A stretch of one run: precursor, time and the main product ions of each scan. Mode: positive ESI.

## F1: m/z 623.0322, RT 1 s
289.943;5
290.927;4
331.954;8
351.959;6
353.953;4
393.970;19
413.978;11
415.973;12
455.988;17
457.983;6
475.993;20
477.989;36
540.006;94
541.009;11
558.016;29
623.031;100

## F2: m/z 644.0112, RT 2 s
99.997;5
602.022;44
603.041;5
639.957;7
644.012;100

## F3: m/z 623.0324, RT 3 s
287.948;4
289.943;7
331.953;9
351.959;7
353.955;4
393.970;20
413.978;12
415.974;11
455.987;18
457.982;6
475.993;22
477.989;34
478.985;4
540.006;95
541.008;11
558.017;31
559.019;4
623.032;100

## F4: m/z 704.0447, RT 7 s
518.006;6
582.025;13
602.017;21
637.975;5
644.008;100
645.017;21
646.016;7
685.974;6

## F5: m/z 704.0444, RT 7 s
425.116;4
517.995;5
561.986;5
602.027;21
644.011;100
645.019;13
685.972;6

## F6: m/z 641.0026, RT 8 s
455.994;24
602.023;100
622.027;14

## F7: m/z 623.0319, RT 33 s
289.944;4
331.953;11
333.949;4
351.960;6
353.955;4
373.963;4
393.969;17
413.975;10
415.972;12
455.987;16
457.985;6
475.993;20
477.988;33
478.984;4
540.005;89
541.008;11
558.015;29
623.032;100

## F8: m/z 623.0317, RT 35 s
287.947;4
289.943;5
331.953;9
351.959;7
353.955;4
393.971;18
413.978;14
415.972;11
455.987;18
457.983;6
475.993;19
477.988;35
540.006;91
541.007;10
558.018;31
623.031;100

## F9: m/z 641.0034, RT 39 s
321.924;31
418.847;15
601.962;17
602.025;100
603.024;48
604.038;14
641.002;18

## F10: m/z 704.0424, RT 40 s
201.017;5
582.001;5
602.032;12
622.018;6
644.013;100
645.009;16
686.985;5

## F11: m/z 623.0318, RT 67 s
289.945;5
290.927;4
331.954;9
351.961;7
353.956;5
393.971;17
413.977;12
415.972;12
455.987;18
457.985;6
475.993;18
477.989;37
478.990;5
540.007;95
541.009;13
558.018;31
623.033;100

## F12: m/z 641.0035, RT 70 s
370.781;7
387.075;8
602.022;100
622.023;9
641.010;16

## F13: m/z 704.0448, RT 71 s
602.020;22
644.009;100
645.010;11
665.953;4
685.978;7

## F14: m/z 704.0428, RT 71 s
602.028;17
603.020;5
622.028;4
644.011;100
645.020;14

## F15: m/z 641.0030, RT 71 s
242.073;15
340.002;15
582.022;15
602.021;100
641.006;35

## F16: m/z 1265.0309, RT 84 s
622.028;14
644.011;100
645.014;24
868.208;5

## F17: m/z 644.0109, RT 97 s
279.816;5
393.964;6
518.003;7
562.007;8
602.024;49
603.024;7
621.977;5
644.014;100

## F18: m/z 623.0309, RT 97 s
289.944;7
331.953;10
351.959;7
353.954;4
393.970;19
413.977;14
415.973;12
455.989;15
457.984;5
475.994;21
477.990;34
540.006;94
541.010;11
558.019;33
623.033;100

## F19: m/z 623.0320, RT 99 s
287.948;4
289.941;4
331.953;9
351.961;7
393.972;17
413.977;14
415.973;11
455.987;15
457.985;4
475.994;18
477.988;32
478.985;4
540.006;93
541.010;11
558.016;30
623.032;100

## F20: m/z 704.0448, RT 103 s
531.963;5
582.009;5
602.023;22
644.013;100
645.017;17
685.982;7

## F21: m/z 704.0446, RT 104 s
100.948;5
276.823;5
340.828;5
602.025;36
644.009;100
645.019;13
657.992;5
680.001;5

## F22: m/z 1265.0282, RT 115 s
622.032;13
644.013;100
645.013;23
646.024;5
1169.132;4

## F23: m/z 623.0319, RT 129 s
289.943;6
290.925;4
291.938;4
329.960;4
331.953;12
333.948;4
351.959;7
353.954;4
373.963;4
393.970;18
395.970;4
413.976;11
415.972;14
455.987;17
457.982;6
475.993;20
477.988;39
478.990;4
540.006;89
541.010;9
558.016;32
623.031;100

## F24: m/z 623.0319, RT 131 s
289.941;5
331.954;9
351.961;8
353.954;5
393.970;18
395.967;4
413.977;12
415.971;13
455.986;15
457.985;7
475.994;18
477.990;34
478.986;4
540.006;92
541.010;12
558.017;31
623.032;100

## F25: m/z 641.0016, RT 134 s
582.039;12
602.025;100
603.009;9
622.055;11

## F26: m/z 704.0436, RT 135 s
427.978;5
582.022;5
602.029;21
603.011;6
622.025;5
644.010;100
645.015;15
685.993;7

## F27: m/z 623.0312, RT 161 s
289.942;4
331.954;10
351.959;10
353.955;4
393.971;16
413.977;12
415.972;11
455.987;18
457.983;6
475.994;18
477.989;37
540.006;95
541.009;11
558.016;31
623.033;100

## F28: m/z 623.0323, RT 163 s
269.936;4
289.943;5
331.953;10
351.958;6
353.955;5
373.965;4
393.971;18
413.978;11
415.973;11
455.988;16
457.984;6
475.995;19
477.989;35
540.007;88
541.009;11
558.017;30
623.033;100

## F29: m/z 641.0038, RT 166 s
354.799;7
393.967;7
440.148;7
499.046;7
540.030;9
582.016;10
602.021;100
603.025;11
641.010;15

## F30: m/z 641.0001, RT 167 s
291.500;12
602.023;100
603.020;29
641.010;53

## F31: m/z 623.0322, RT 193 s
289.943;6
331.954;11
351.959;8
353.954;4
393.970;22
413.978;13
415.972;14
455.987;20
457.981;6
475.993;21
477.988;38
478.988;5
540.006;98
541.009;13
558.016;31
559.018;4
623.032;100

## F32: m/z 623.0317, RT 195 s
289.943;5
331.955;10
351.960;7
353.956;4
393.971;18
413.977;12
415.972;11
455.987;15
457.982;5
475.994;21
477.990;34
540.006;99
541.008;11
558.017;29
623.032;100

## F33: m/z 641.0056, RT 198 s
540.014;16
602.029;100
603.027;19
622.042;17
641.004;21

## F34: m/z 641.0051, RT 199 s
106.047;6
192.015;6
287.148;6
361.959;6
376.210;6
455.993;7
540.010;9
541.992;8
602.017;100
603.034;13
637.972;6

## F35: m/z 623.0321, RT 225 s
289.944;6
331.953;11
351.961;7
353.957;4
393.971;22
413.976;13
415.972;11
455.987;17
457.982;7
475.994;21
477.989;35
478.987;4
540.006;100
541.009;11
558.017;31
623.032;98

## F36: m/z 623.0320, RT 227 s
289.943;6
331.953;9
351.960;6
353.956;4
393.972;17
413.978;11
415.974;12
455.989;16
457.982;5
475.994;19
477.989;31
478.985;4
540.007;93
541.009;9
558.017;29
623.032;100

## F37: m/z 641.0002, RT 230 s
327.351;6
562.021;5
602.024;100
603.030;18
622.041;8
637.972;9
641.002;8

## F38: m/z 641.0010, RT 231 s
196.029;8
210.982;8
318.110;9
455.975;8
540.014;10
582.020;10
602.023;100
603.021;14

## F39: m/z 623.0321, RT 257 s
125.993;5
289.943;5
331.954;10
351.960;9
353.956;4
393.971;18
413.976;15
415.970;12
455.988;17
457.985;5
475.993;20
477.990;35
478.989;4
540.006;100
541.010;11
558.016;36
559.019;5
623.032;100

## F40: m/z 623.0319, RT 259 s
289.944;6
331.954;10
351.961;8
393.970;22
413.976;13
415.972;11
455.988;18
457.983;5
475.992;21
477.990;38
540.006;100
541.010;10
558.017;31
623.031;99

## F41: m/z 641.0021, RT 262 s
263.049;12
308.987;12
582.012;16
602.024;100
603.026;12

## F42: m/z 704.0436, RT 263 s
99.998;7
568.631;6
602.029;6
644.011;100
645.016;24

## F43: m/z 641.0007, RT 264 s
359.254;15
461.935;13
488.114;12
520.009;14
541.991;15
582.011;17
602.020;100
603.027;15

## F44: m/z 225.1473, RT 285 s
109.067;7
109.098;6
155.974;9
177.086;8
185.981;5
195.101;7
225.149;100

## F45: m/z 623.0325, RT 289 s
287.947;5
289.942;5
331.955;11
351.960;6
353.954;5
373.964;4
393.971;19
395.967;4
413.976;12
415.973;13
455.987;17
457.983;5
475.995;20
477.989;35
540.006;100
541.010;11
558.017;30
559.021;4
623.033;97

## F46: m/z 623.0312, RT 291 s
289.943;7
290.927;5
329.959;4
331.954;9
351.960;8
353.956;5
373.964;4
393.971;19
395.966;5
413.977;13
415.972;14
455.987;21
457.986;6
475.994;20
477.990;39
478.990;5
540.006;100
541.009;12
558.016;32
623.032;99

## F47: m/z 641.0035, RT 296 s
133.086;25
172.997;20
227.042;22
319.991;21
446.919;20
540.002;31
557.950;21
593.007;19
602.028;100
603.022;26
641.010;31

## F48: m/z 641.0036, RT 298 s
494.287;27
504.236;47
527.302;29
547.238;27
600.235;24
602.030;100
603.020;30

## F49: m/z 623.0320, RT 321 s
125.992;4
287.947;4
289.942;8
331.952;11
333.948;4
351.961;9
353.956;4
393.972;19
395.966;4
413.976;14
415.973;13
455.987;19
457.984;5
475.993;21
477.988;36
478.985;5
540.006;100
541.008;9
558.017;30
623.032;90

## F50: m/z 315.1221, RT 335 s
105.035;45
149.059;100
150.064;14
197.018;4

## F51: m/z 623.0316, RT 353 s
287.950;4
289.944;6
290.928;4
331.955;12
351.959;8
353.957;4
393.970;23
395.967;5
413.976;14
415.972;13
455.988;17
457.984;7
475.994;24
477.988;36
478.990;4
540.006;93
541.007;14
558.016;39
623.031;100

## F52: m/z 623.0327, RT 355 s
269.938;5
287.951;4
289.942;6
331.953;13
351.960;8
353.954;4
393.971;19
395.967;4
413.977;14
415.972;11
455.987;17
457.985;7
475.993;21
477.989;36
540.006;100
541.008;11
558.017;33
623.032;98

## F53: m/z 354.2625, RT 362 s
96.046;7
98.095;6
107.970;6
109.107;6
121.095;6
123.082;7
135.109;6
136.112;17
137.097;7
151.077;6
154.124;12
155.114;6
164.112;9
165.091;10
182.117;100
183.102;17
196.131;6
200.130;39
201.130;9
224.128;11
295.249;7
312.258;12

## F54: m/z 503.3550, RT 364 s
97.995;5
135.117;6
155.074;7
190.025;5
458.147;5
503.354;100

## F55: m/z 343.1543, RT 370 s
105.035;100
106.039;6
163.076;90
164.081;10
253.141;4

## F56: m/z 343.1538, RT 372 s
95.088;6
105.033;100
152.067;6
163.074;84
164.079;19
168.078;5
257.902;6
261.034;7
341.100;7

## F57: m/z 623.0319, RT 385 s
287.948;5
289.943;5
290.927;4
291.938;4
329.958;4
331.954;15
351.960;12
353.957;6
393.970;22
395.966;4
413.977;14
415.971;14
455.988;19
457.983;6
475.994;23
477.989;36
540.006;100
541.009;12
558.017;34
559.020;5
623.032;100

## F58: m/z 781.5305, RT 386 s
184.073;100
185.081;6
781.531;74

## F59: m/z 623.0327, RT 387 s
287.947;5
289.942;6
290.927;5
331.955;11
333.950;6
351.960;7
353.957;6
373.964;5
393.971;22
413.977;13
415.971;13
455.989;19
457.983;7
475.993;23
477.990;37
478.989;5
540.006;100
541.008;11
558.017;31
623.032;91

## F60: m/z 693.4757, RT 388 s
177.116;3
184.072;2
214.100;1
278.919;1
456.014;1
519.996;1
525.283;1
540.008;2
602.029;3
693.474;100

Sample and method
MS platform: maXis
Run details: run type: blank; method: positive ESI, C18, maXis qTOF
Data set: BileAcid - AnimalExtracts 88 positive
